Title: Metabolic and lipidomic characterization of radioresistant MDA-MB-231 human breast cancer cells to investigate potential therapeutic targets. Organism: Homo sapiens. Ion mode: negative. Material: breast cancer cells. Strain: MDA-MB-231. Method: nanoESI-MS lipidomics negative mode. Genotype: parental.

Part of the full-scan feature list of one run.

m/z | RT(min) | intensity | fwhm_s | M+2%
585.9 | 0.02 | 6.7e3 | 5 | -
585.3 | 0.03 | 8.8e3 | 2 | -
788.7 | 0.03 | 8.5e3 | 1 | -
885.7 | 0.05 | 8.3e3 | 1 | -
760.5 | 0.05 | 7.7e3 | 2 | -
887.6 | 0.05 | 6.8e3 | 7 | -
566.1 | 0.05 | 6.7e3 | 6 | -
564.3 | 0.06 | 9.2e3 | 2 | -
563.6 | 0.06 | 9.3e3 | 2 | -
584.8 | 0.06 | 1.2e4 | 12 | -
785.6 | 0.06 | 7.4e3 | 2 | -
760.0 | 0.07 | 7.9e3 | 9 | -
584.1 | 0.07 | 6.8e3 | 7 | -
563.0 | 0.07 | 1.7e4 | 4 | -
788.6 | 0.07 | 9.6e3 | 2 | -
863.6 | 0.08 | 7.6e3 | 8 | -
536.1 | 0.08 | 6.7e3 | 4 | -
560.8 | 0.08 | 6.8e3 | 4 | -
563.3 | 0.09 | 1.5e4 | 1 | -
787.1 | 0.09 | 7.6e3 | 5 | -
787.9 | 0.09 | 7.7e3 | 3 | -
537.3 | 0.10 | 1.0e4 | 3 | -
785.3 | 0.10 | 6.6e3 | 7 | -
563.0 | 0.11 | 1.7e4 | 2 | -
594.3 | 0.11 | 6.8e3 | 3 | -
835.6 | 0.11 | 6.5e3 | 5 | -
760.7 | 0.11 | 7.2e3 | 2 | -
594.1 | 0.11 | 7.5e3 | 9 | -
885.7 | 0.12 | 7.6e3 | 2 | -
887.6 | 0.12 | 6.7e3 | 3 | -
561.1 | 0.13 | 8.2e3 | 8 | -
760.3 | 0.13 | 7.1e3 | 1 | -
558.9 | 0.13 | 7.3e3 | 11 | -
788.8 | 0.13 | 7.0e3 | 1 | -
562.0 | 0.13 | 6.9e3 | 8 | -
787.5 | 0.14 | 7.7e3 | 11 | -
563.0 | 0.14 | 1.8e4 | 5 | -
788.6 | 0.14 | 9.7e3 | 5 | -
537.0 | 0.14 | 1.2e4 | 3 | -
586.6 | 0.14 | 6.9e3 | 5 | -
563.9 | 0.15 | 8.8e3 | 3 | -
584.2 | 0.15 | 8.2e3 | 9 | -
887.6 | 0.15 | 7.2e3 | 2 | -
885.6 | 0.15 | 1.0e4 | 5 | -
561.4 | 0.15 | 7.9e3 | 1 | -
563.3 | 0.16 | 1.3e4 | 2 | -
785.4 | 0.16 | 8.0e3 | 7 | -
536.3 | 0.16 | 7.5e3 | 4 | -
565.1 | 0.16 | 1.0e4 | 9 | -
788.3 | 0.17 | 1.0e4 | 11 | -
786.2 | 0.17 | 1.2e4 | 7 | -
535.0 | 0.17 | 1.1e4 | 3 | -
562.5 | 0.17 | 1.2e4 | 1 | -
885.6 | 0.17 | 9.4e3 | 4 | -
788.1 | 0.18 | 7.5e3 | 1 | -
608.9 | 0.18 | 6.9e3 | 11 | -
785.8 | 0.19 | 1.2e4 | 13 | -
563.9 | 0.19 | 9.8e3 | 3 | -
887.6 | 0.19 | 6.8e3 | 3 | -
584.5 | 0.19 | 9.9e3 | 2 | -
562.0 | 0.19 | 7.2e3 | 5 | -
561.1 | 0.19 | 7.2e3 | 4 | -
537.0 | 0.20 | 1.4e4 | 7 | -
807.5 | 0.20 | 6.6e3 | 12 | -
594.2 | 0.20 | 8.3e3 | 7 | -
760.6 | 0.20 | 7.3e3 | 4 | -
535.2 | 0.20 | 1.1e4 | 10 | -
565.0 | 0.21 | 1.2e4 | 11 | -
563.1 | 0.21 | 1.8e4 | 6 | -
786.3 | 0.21 | 1.3e4 | 7 | -
564.1 | 0.21 | 1.1e4 | 19 | -
586.6 | 0.21 | 9.0e3 | 17 | -
760.2 | 0.21 | 8.7e3 | 15 | -
785.9 | 0.22 | 1.2e4 | 7 | -
564.5 | 0.22 | 8.8e3 | 3 | -
887.6 | 0.23 | 7.6e3 | 10 | -
558.9 | 0.23 | 6.7e3 | 10 | -
584.3 | 0.24 | 7.7e3 | 1 | -
561.1 | 0.24 | 8.1e3 | 6 | -
586.0 | 0.24 | 8.1e3 | 8 | -
584.9 | 0.24 | 1.3e4 | 13 | -
560.7 | 0.24 | 6.4e3 | 5 | -
565.3 | 0.24 | 9.4e3 | 1 | -
594.4 | 0.24 | 7.2e3 | 2 | -
536.5 | 0.25 | 7.2e3 | 2 | -
564.3 | 0.25 | 9.3e3 | 1 | -
788.3 | 0.26 | 1.1e4 | 8 | -
584.2 | 0.26 | 7.7e3 | 4 | -
564.5 | 0.26 | 1.0e4 | 2 | -
786.5 | 0.27 | 1.2e4 | 5 | -
562.5 | 0.27 | 1.3e4 | 2 | -
887.7 | 0.27 | 6.7e3 | 3 | -
534.8 | 0.27 | 7.4e3 | 1 | -
760.1 | 0.27 | 9.5e3 | 8 | -
760.3 | 0.28 | 9.9e3 | 17 | -
611.2 | 0.28 | 6.4e3 | 3 | -
566.3 | 0.29 | 6.7e3 | 5 | -
785.4 | 0.29 | 8.7e3 | 5 | -
584.9 | 0.29 | 1.4e4 | 10 | -
587.2 | 0.29 | 8.6e3 | 4 | -
535.1 | 0.29 | 1.1e4 | 12 | -
885.7 | 0.30 | 8.3e3 | 1 | -
760.7 | 0.30 | 8.2e3 | 3 | -
536.1 | 0.30 | 7.8e3 | 20 | -
559.0 | 0.30 | 7.3e3 | 5 | -
563.0 | 0.30 | 1.8e4 | 13 | -
788.4 | 0.31 | 1.2e4 | 13 | -
536.5 | 0.31 | 8.2e3 | 2 | -
586.1 | 0.31 | 7.9e3 | 5 | -
807.6 | 0.32 | 6.9e3 | 14 | -
587.3 | 0.32 | 6.7e3 | 1 | -
786.1 | 0.32 | 1.2e4 | 7 | -
609.2 | 0.32 | 6.6e3 | 5 | -
594.2 | 0.32 | 8.6e3 | 9 | -
561.0 | 0.33 | 7.9e3 | 8 | -
566.1 | 0.33 | 7.1e3 | 17 | -
566.3 | 0.33 | 6.7e3 | 3 | -
789.3 | 0.33 | 6.6e3 | 11 | -
789.3 | 0.33 | 6.5e3 | 12 | -
747.6 | 0.33 | 6.6e3 | 8 | -
586.5 | 0.33 | 6.5e3 | 2 | -
885.6 | 0.33 | 8.9e3 | 4 | -
561.5 | 0.33 | 7.1e3 | 10 | -
561.9 | 0.34 | 8.2e3 | 9 | -
564.1 | 0.34 | 1.2e4 | 12 | -
565.2 | 0.35 | 9.9e3 | 5 | -
587.1 | 0.35 | 8.8e3 | 6 | -
562.0 | 0.35 | 8.7e3 | 11 | -
585.3 | 0.35 | 1.3e4 | 2 | -
608.9 | 0.35 | 7.5e3 | 12 | -
584.1 | 0.35 | 7.1e3 | 4 | -
586.5 | 0.36 | 8.7e3 | 22 | -
561.0 | 0.36 | 8.6e3 | 11 | -
807.6 | 0.36 | 7.3e3 | 15 | -
863.6 | 0.36 | 6.8e3 | 9 | -
562.5 | 0.37 | 1.1e4 | 2 | -
586.8 | 0.37 | 8.6e3 | 4 | -
787.9 | 0.37 | 7.5e3 | 4 | -
761.2 | 0.37 | 7.2e3 | 6 | -
585.6 | 0.37 | 6.7e3 | 2 | -
535.2 | 0.37 | 1.0e4 | 8 | -
564.4 | 0.37 | 1.0e4 | 3 | -
759.8 | 0.37 | 7.9e3 | 5 | -
788.5 | 0.38 | 1.3e4 | 9 | -
585.0 | 0.38 | 1.4e4 | 10 | -
537.3 | 0.38 | 1.2e4 | 1 | -
566.1 | 0.38 | 7.0e3 | 7 | -
565.7 | 0.38 | 6.7e3 | 1 | -
786.4 | 0.39 | 1.2e4 | 11 | -
594.4 | 0.39 | 7.6e3 | 1 | -
584.3 | 0.39 | 1.0e4 | 4 | -
586.1 | 0.39 | 7.2e3 | 8 | -
785.5 | 0.39 | 8.6e3 | 2 | -
562.3 | 0.40 | 7.9e3 | 1 | -
536.1 | 0.40 | 7.6e3 | 12 | -
608.8 | 0.40 | 7.5e3 | 12 | -
760.5 | 0.40 | 1.0e4 | 8 | -
561.4 | 0.40 | 6.9e3 | 2 | -
789.4 | 0.40 | 6.8e3 | 10 | -
558.9 | 0.40 | 6.8e3 | 11 | -
583.0 | 0.41 | 8.0e3 | 16 | -
786.0 | 0.41 | 1.4e4 | 11 | -
565.3 | 0.41 | 1.1e4 | 4 | -
563.3 | 0.41 | 1.6e4 | 3 | -
538.2 | 0.42 | 7.0e3 | 9 | -
559.0 | 0.42 | 6.9e3 | 3 | -
594.2 | 0.42 | 9.7e3 | 11 | -
885.7 | 0.42 | 8.4e3 | 2 | -
586.9 | 0.43 | 9.3e3 | 12 | -
536.8 | 0.43 | 1.2e4 | 5 | -
534.8 | 0.43 | 9.3e3 | 2 | -
585.0 | 0.43 | 1.5e4 | 6 | -
537.3 | 0.43 | 1.2e4 | 1 | -
785.6 | 0.43 | 1.2e4 | 6 | -
566.0 | 0.43 | 8.1e3 | 13 | -
887.6 | 0.43 | 7.5e3 | 10 | -
788.6 | 0.44 | 1.0e4 | 2 | -
560.7 | 0.44 | 6.6e3 | 1 | -
807.8 | 0.44 | 7.5e3 | 7 | -
535.1 | 0.44 | 1.2e4 | 10 | -
535.3 | 0.45 | 1.1e4 | 3 | -
536.5 | 0.45 | 7.4e3 | 2 | -
537.1 | 0.45 | 1.5e4 | 18 | -
584.5 | 0.45 | 1.3e4 | 3 | -
885.6 | 0.45 | 9.9e3 | 9 | -
561.9 | 0.45 | 9.0e3 | 17 | -
594.2 | 0.45 | 8.9e3 | 7 | -
566.1 | 0.45 | 7.5e3 | 5 | -
760.1 | 0.46 | 9.4e3 | 7 | -
565.0 | 0.46 | 1.3e4 | 15 | -
789.3 | 0.46 | 7.3e3 | 12 | -
586.5 | 0.47 | 7.8e3 | 5 | -
807.7 | 0.47 | 7.3e3 | 15 | -
536.0 | 0.47 | 7.2e3 | 7 | -
561.5 | 0.47 | 7.9e3 | 3 | -
788.5 | 0.48 | 1.1e4 | 3 | -
536.5 | 0.48 | 7.9e3 | 3 | -
885.6 | 0.48 | 9.8e3 | 3 | -
558.7 | 0.48 | 6.9e3 | 4 | -
584.9 | 0.49 | 1.4e4 | 8 | -
